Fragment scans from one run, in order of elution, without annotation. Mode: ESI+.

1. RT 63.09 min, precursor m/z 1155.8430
Mz 1138.9967 Int 118
Mz 1137.9454 Int 542
Mz 1124.2756 Int 112
Mz 1122.0857 Int 112
Mz 1112.3271 Int 104
Mz 1110.3024 Int 115
Mz 1097.9784 Int 115
Mz 1096.3279 Int 108
Mz 1082.2869 Int 89
Mz 1075.4240 Int 101
Mz 1066.0201 Int 165
Mz 994.8757 Int 1000
Mz 986.0261 Int 120
Mz 871.7350 Int 100
Mz 864.3135 Int 82
Mz 820.7781 Int 81
Mz 569.4384 Int 104
Mz 541.5790 Int 103

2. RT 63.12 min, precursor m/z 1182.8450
Mz 1165.0889 Int 724
Mz 1123.2490 Int 251
Mz 1095.8986 Int 642
Mz 1021.0958 Int 445
Mz 859.0924 Int 277
Mz 858.3135 Int 388
Mz 841.0510 Int 367
Mz 832.7642 Int 223
Mz 813.9468 Int 210
Mz 792.7352 Int 188
Mz 789.7241 Int 174
Mz 736.7167 Int 280
Mz 696.8785 Int 1000
Mz 627.6192 Int 202
Mz 554.6862 Int 362
Mz 548.3853 Int 175
Mz 498.6784 Int 175
Mz 459.4156 Int 169

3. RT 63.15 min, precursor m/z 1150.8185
Mz 1133.1531 Int 560
Mz 1092.2551 Int 177
Mz 1023.0408 Int 105
Mz 989.8229 Int 163
Mz 988.9557 Int 283
Mz 987.9752 Int 171
Mz 898.8309 Int 152
Mz 824.7479 Int 105
Mz 664.8232 Int 1000
Mz 663.5115 Int 524
Mz 646.7791 Int 274
Mz 645.7888 Int 246
Mz 644.7741 Int 129
Mz 633.6418 Int 154
Mz 548.2600 Int 481
Mz 547.4254 Int 308
Mz 522.5973 Int 103
Mz 521.3545 Int 150

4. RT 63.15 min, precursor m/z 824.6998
Mz 765.5949 Int 184
Mz 641.6023 Int 429
Mz 640.5999 Int 54
Mz 184.0731 Int 1000
Mz 146.9816 Int 67

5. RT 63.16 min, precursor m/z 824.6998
Mz 806.7922 Int 120
Mz 765.7081 Int 1000
Mz 764.7811 Int 93
Mz 683.6935 Int 430
Mz 184.0533 Int 98

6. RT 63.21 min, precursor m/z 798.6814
Mz 780.7494 Int 145
Mz 739.7019 Int 58
Mz 657.6705 Int 1000
Mz 184.0198 Int 122

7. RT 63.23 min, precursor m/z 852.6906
Mz 835.8086 Int 45
Mz 834.9292 Int 51
Mz 793.7377 Int 426
Mz 792.7953 Int 135
Mz 711.7390 Int 1000
Mz 184.0167 Int 49

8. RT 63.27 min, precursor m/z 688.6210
Mz 670.8233 Int 1000

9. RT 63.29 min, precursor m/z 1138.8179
Mz 1129.7927 Int 318
Mz 1122.2001 Int 763
Mz 1121.2747 Int 1000
Mz 1103.0039 Int 397
Mz 1093.6423 Int 261
Mz 1078.9331 Int 355
Mz 1077.2297 Int 345
Mz 1059.2963 Int 158
Mz 1022.7825 Int 159
Mz 999.7074 Int 245
Mz 997.9307 Int 240
Mz 896.9465 Int 155
Mz 864.5303 Int 171
Mz 765.8462 Int 229
Mz 652.7675 Int 232
Mz 651.7280 Int 275
Mz 643.5332 Int 204
Mz 563.6150 Int 174

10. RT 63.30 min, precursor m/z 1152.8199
Mz 1134.9875 Int 913
Mz 1110.2524 Int 796
Mz 1087.1605 Int 389
Mz 1066.5717 Int 368
Mz 984.1738 Int 394
Mz 893.8949 Int 498
Mz 886.8846 Int 686
Mz 847.0615 Int 547
Mz 771.4657 Int 357
Mz 666.7697 Int 925
Mz 665.9442 Int 422
Mz 635.8103 Int 431
Mz 595.3983 Int 356
Mz 551.4828 Int 591
Mz 548.4645 Int 711
Mz 533.5469 Int 531
Mz 522.6010 Int 1000
Mz 504.2761 Int 477

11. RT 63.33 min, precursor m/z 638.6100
Mz 621.6373 Int 319
Mz 620.6671 Int 1000
Mz 604.7186 Int 64
Mz 603.6497 Int 410
Mz 602.9423 Int 64
Mz 578.7199 Int 63
Mz 341.3129 Int 687
Mz 339.3133 Int 266
Mz 337.2843 Int 96
Mz 313.3048 Int 52
Mz 311.3788 Int 213
Mz 283.2782 Int 143
Mz 282.2906 Int 41

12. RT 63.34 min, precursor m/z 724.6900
Mz 708.5464 Int 430
Mz 707.9171 Int 371
Mz 706.8013 Int 569
Mz 705.8203 Int 111
Mz 689.7017 Int 54
Mz 682.6035 Int 59
Mz 681.6842 Int 189
Mz 666.8203 Int 404
Mz 664.8090 Int 45
Mz 390.3931 Int 81
Mz 364.3625 Int 125
Mz 361.4443 Int 40
Mz 351.3633 Int 1000
Mz 340.0012 Int 248
Mz 333.3577 Int 282

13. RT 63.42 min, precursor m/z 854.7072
Mz 837.7941 Int 84
Mz 836.7953 Int 247
Mz 796.7616 Int 62
Mz 795.7274 Int 1000
Mz 794.8077 Int 115
Mz 767.6041 Int 51
Mz 713.7972 Int 628
Mz 712.8480 Int 108
Mz 711.8724 Int 41
Mz 671.7833 Int 43
Mz 669.7318 Int 111
Mz 184.0145 Int 169

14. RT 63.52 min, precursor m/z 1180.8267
Mz 1172.5946 Int 403
Mz 1164.9015 Int 407
Mz 1163.1410 Int 996
Mz 1146.9064 Int 493
Mz 1145.0198 Int 550
Mz 1137.3055 Int 1000
Mz 1122.0720 Int 425
Mz 1121.2881 Int 503
Mz 1069.1189 Int 430
Mz 1019.3669 Int 471
Mz 1014.1787 Int 609
Mz 866.7445 Int 425
Mz 796.6605 Int 424
Mz 786.8102 Int 537
Mz 695.0502 Int 471
Mz 692.9791 Int 411
Mz 522.5654 Int 430
Mz 494.7631 Int 473

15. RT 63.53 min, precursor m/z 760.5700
Mz 742.7581 Int 205
Mz 619.7213 Int 1000
Mz 397.4410 Int 86
Mz 396.4253 Int 100
Mz 395.4210 Int 56
Mz 394.3453 Int 121
Mz 393.3562 Int 231
Mz 392.3714 Int 179
Mz 368.3871 Int 55
Mz 366.3600 Int 119
Mz 365.3302 Int 295
Mz 364.3134 Int 226
Mz 184.1093 Int 693

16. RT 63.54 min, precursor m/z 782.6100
Mz 764.7102 Int 230
Mz 739.7054 Int 151
Mz 738.6962 Int 146
Mz 723.5706 Int 191
Mz 641.7432 Int 54
Mz 420.4066 Int 94
Mz 393.4098 Int 74
Mz 392.3653 Int 1000
Mz 391.4379 Int 379
Mz 390.3715 Int 122
Mz 364.3295 Int 62

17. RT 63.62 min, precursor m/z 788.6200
Mz 770.7865 Int 59
Mz 769.7932 Int 42
Mz 647.7315 Int 443
Mz 646.8110 Int 42
Mz 603.6290 Int 437
Mz 185.0608 Int 56
Mz 184.0795 Int 1000

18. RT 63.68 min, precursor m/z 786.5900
Mz 768.7565 Int 336
Mz 767.6755 Int 71
Mz 645.7036 Int 1000
Mz 423.5065 Int 72
Mz 422.4792 Int 121
Mz 421.4018 Int 51
Mz 397.3595 Int 132
Mz 396.3923 Int 173
Mz 395.3701 Int 135
Mz 394.3794 Int 163
Mz 393.3181 Int 259
Mz 392.2964 Int 454
Mz 391.2987 Int 571
Mz 390.3100 Int 418
Mz 366.2665 Int 80
Mz 365.2783 Int 177
Mz 364.2855 Int 130
Mz 184.0424 Int 701

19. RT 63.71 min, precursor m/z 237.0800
Mz 237.0832 Int 58
Mz 195.0362 Int 1000
Mz 134.9788 Int 103
Mz 116.9682 Int 876

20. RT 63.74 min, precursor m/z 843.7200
Mz 825.8049 Int 402
Mz 658.6986 Int 249
Mz 186.0304 Int 75
Mz 185.0160 Int 215
Mz 184.0228 Int 1000

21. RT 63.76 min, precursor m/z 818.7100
Mz 186.0775 Int 208
Mz 185.0768 Int 314
Mz 184.0732 Int 1000
Mz 124.9998 Int 79

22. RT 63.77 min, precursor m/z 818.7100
Mz 800.7943 Int 408
Mz 633.7955 Int 351
Mz 186.0727 Int 243
Mz 185.0815 Int 375
Mz 184.0818 Int 1000

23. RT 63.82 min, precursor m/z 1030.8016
Mz 1013.9731 Int 54
Mz 1013.0687 Int 273
Mz 971.0554 Int 58
Mz 949.8890 Int 53
Mz 751.7694 Int 53
Mz 749.7521 Int 156
Mz 724.5125 Int 43
Mz 723.5980 Int 1000
Mz 721.6268 Int 125
Mz 687.8171 Int 103
Mz 625.6071 Int 128
Mz 578.8558 Int 50
Mz 575.5518 Int 47
Mz 430.2712 Int 66
Mz 428.4035 Int 567
Mz 402.3796 Int 59

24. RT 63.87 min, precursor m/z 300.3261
Mz 282.9388 Int 109
Mz 282.2809 Int 1000
Mz 270.3071 Int 72
Mz 240.1898 Int 44

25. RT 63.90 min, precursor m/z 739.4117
Mz 722.3477 Int 526
Mz 721.0278 Int 70
Mz 370.4173 Int 44
Mz 365.4446 Int 1000
Mz 364.7898 Int 52
Mz 347.3775 Int 259
Mz 340.0363 Int 161

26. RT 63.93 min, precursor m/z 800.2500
Mz 782.8038 Int 259
Mz 781.7930 Int 500
Mz 757.7764 Int 44
Mz 741.8251 Int 88
Mz 740.7321 Int 343
Mz 739.9913 Int 116
Mz 659.7266 Int 624
Mz 658.7921 Int 1000
Mz 658.1785 Int 50
Mz 547.5056 Int 69
Mz 185.1008 Int 48
Mz 184.0263 Int 867

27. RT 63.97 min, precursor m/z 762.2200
Mz 417.0345 Int 141
Mz 361.0259 Int 185
Mz 359.0299 Int 88
Mz 357.0676 Int 111
Mz 343.0155 Int 98
Mz 301.0588 Int 251
Mz 300.0624 Int 125
Mz 299.0616 Int 200
Mz 283.0482 Int 157
Mz 282.0513 Int 92
Mz 281.0511 Int 110
Mz 225.0429 Int 100
Mz 221.0838 Int 112
Mz 185.0770 Int 125
Mz 184.0732 Int 1000
Mz 167.0555 Int 93
Mz 151.0417 Int 102
Mz 149.0449 Int 278

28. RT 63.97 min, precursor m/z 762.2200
Mz 745.2418 Int 142
Mz 507.1561 Int 915
Mz 506.1924 Int 645
Mz 505.2132 Int 1000
Mz 504.2324 Int 233
Mz 503.2239 Int 134
Mz 433.1421 Int 310
Mz 432.1736 Int 325
Mz 431.1261 Int 516
Mz 430.1582 Int 218
Mz 357.1455 Int 163
Mz 343.1285 Int 156
Mz 285.0603 Int 203
Mz 284.0656 Int 278
Mz 283.0811 Int 896
Mz 282.1057 Int 495
Mz 281.0381 Int 556
Mz 184.0900 Int 423

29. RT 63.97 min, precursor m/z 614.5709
Mz 497.5482 Int 1000
Mz 496.5453 Int 179
Mz 392.3894 Int 44
Mz 292.2998 Int 65
Mz 264.2685 Int 154
Mz 118.1227 Int 91

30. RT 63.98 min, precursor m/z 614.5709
Mz 597.5310 Int 553
Mz 596.7516 Int 306
Mz 595.7372 Int 159
Mz 579.6252 Int 1000
Mz 558.5333 Int 166
Mz 551.6899 Int 249
Mz 498.6508 Int 42
Mz 496.6007 Int 692
Mz 483.5898 Int 143
Mz 415.3633 Int 65
Mz 368.4540 Int 44
Mz 359.1923 Int 48
Mz 358.1402 Int 49
Mz 357.1760 Int 78
Mz 341.3482 Int 619
Mz 313.3018 Int 535
Mz 264.2654 Int 286

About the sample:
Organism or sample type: Homo sapiens
Mass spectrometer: LTQ Orbitrap Velos
Method: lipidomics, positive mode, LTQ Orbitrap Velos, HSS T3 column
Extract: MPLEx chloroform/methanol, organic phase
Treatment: mock infection
Material: primary human airway epithelial cells
Time: 36 h
Project: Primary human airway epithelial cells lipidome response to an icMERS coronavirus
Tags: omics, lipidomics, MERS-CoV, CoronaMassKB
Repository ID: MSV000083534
